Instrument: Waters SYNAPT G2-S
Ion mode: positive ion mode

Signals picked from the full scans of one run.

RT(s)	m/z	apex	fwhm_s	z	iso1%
519	296.015	3.1e2	26	-	-
519	139.033	2.8e2	27	-	-
519	274.170	2.0e2	32	-	-
520	265.139	3.4e2	13	-	-
520	161.073	3.2e2	10	-	-
520	429.246	3.0e2	13	-	-
520	262.856	2.1e2	18	-	-
522	186.999	2.2e2	17	-	-
522	161.054	2.2e2	26	-	-
522	122.957	1.7e2	16	-	-
522	193.099	1.5e2	12	-	-
524	319.205	2.5e2	7	-	-
524	158.090	2.0e2	52	-	-
525	199.143	3.9e2	7	-	-
525	192.944	3.6e2	38	-	-
525	282.036	2.5e2	18	-	-
525	109.963	2.1e2	33	-	-
527	281.051	4.2e2	30	-	-
527	329.160	3.7e2	11	-	-
527	99.961	2.8e2	13	-	-
527	281.098	2.6e2	10	-	-
527	329.196	2.6e2	13	-	-
527	208.939	2.1e2	15	-	-
527	276.197	1.5e2	21	-	-
527	182.183	1.4e2	10	-	-
531	149.017	3.0e2	20	-	-
531	255.154	2.1e2	16	-	-
531	203.106	1.2e2	12	-	-
534	284.294	3.2e2	37	-	-
534	387.241	2.8e2	16	-	-
534	179.061	2.6e2	33	-	-
534	135.111	2.3e2	45	-	-
534	280.994	2.3e2	17	-	-
534	237.142	2.2e2	25	-	-
535	119.079	3.0e2	17	-	-
535	269.059	2.9e2	22	-	-
535	111.961	1.9e2	17	-	-
536	239.124	3.9e2	12	-	-
536	217.952	3.6e2	8	-	-
536	99.961	3.6e2	28	-	-
536	149.092	3.2e2	9	-	-
536	143.953	2.6e2	25	-	-
536	251.122	2.4e2	10	-	-
536	97.954	2.3e2	11	-	-
536	223.090	2.1e2	10	-	-
536	219.136	1.5e2	9	-	-
537	94.959	3.7e2	25	-	-
537	140.989	3.2e2	18	-	-
537	446.320	3.1e2	8	-	-
537	135.986	2.6e2	21	-	-
537	317.050	2.3e2	10	-	-
537	302.081	2.1e2	16	-	-
537	111.037	1.9e2	5	-	-
539	91.014	3.8e2	46	-	-
539	308.208	3.6e2	20	-	-
539	329.136	2.2e2	10	-	-
539	131.944	2.2e2	21	-	-
539	235.168	2.0e2	9	-	-
540	141.954	4.2e2	12	-	-
540	181.117	1.9e2	38	-	-
540	117.953	1.8e2	12	-	-
540	293.173	1.7e2	12	-	-
540	313.909	1.3e2	12	-	-
540	175.107	1.2e2	8	-	-
544	114.965	3.8e2	22	-	-
544	116.969	3.7e2	25	-	-
544	208.940	3.0e2	8	-	-
544	329.194	2.7e2	7	-	-
544	158.091	1.8e2	4	-	-
544	222.124	1.2e2	23	-	-
545	118.079	2.3e2	53	-	-
545	471.228	2.2e2	19	-	-
545	487.207	1.6e2	4	-	-
546	91.048	3.5e2	16	-	-
546	191.101	2.4e2	32	-	-
546	249.145	2.4e2	12	-	-
547	197.123	3.0e2	38	-	-
547	181.102	2.3e2	15	-	-
547	209.924	1.8e2	22	-	-
547	117.064	1.4e2	9	-	-
547	178.116	1.1e2	12	-	-
547	225.906	3.3e2	8	-	-
547	269.134	1.9e2	12	-	-
547	114.084	1.6e2	8	-	-
547	281.134	1.6e2	10	-	-
548	144.132	3.4e2	7	-	-
548	179.061	2.9e2	6	-	-
548	99.963	2.9e2	9	-	-
548	109.094	2.1e2	17	-	-
548	205.117	1.3e2	7	-	-
549	181.928	3.8e2	24	-	-
549	195.907	3.8e2	6	-	-
549	140.063	2.9e2	17	-	-
549	277.104	1.4e2	17	-	-
549	179.058	1.3e2	8	-	-
550	257.133	4.1e2	24	-	-
550	301.199	3.0e2	12	-	-
550	227.089	2.6e2	12	-	-
550	179.138	2.2e2	11	-	-
550	225.908	2.1e2	8	-	-
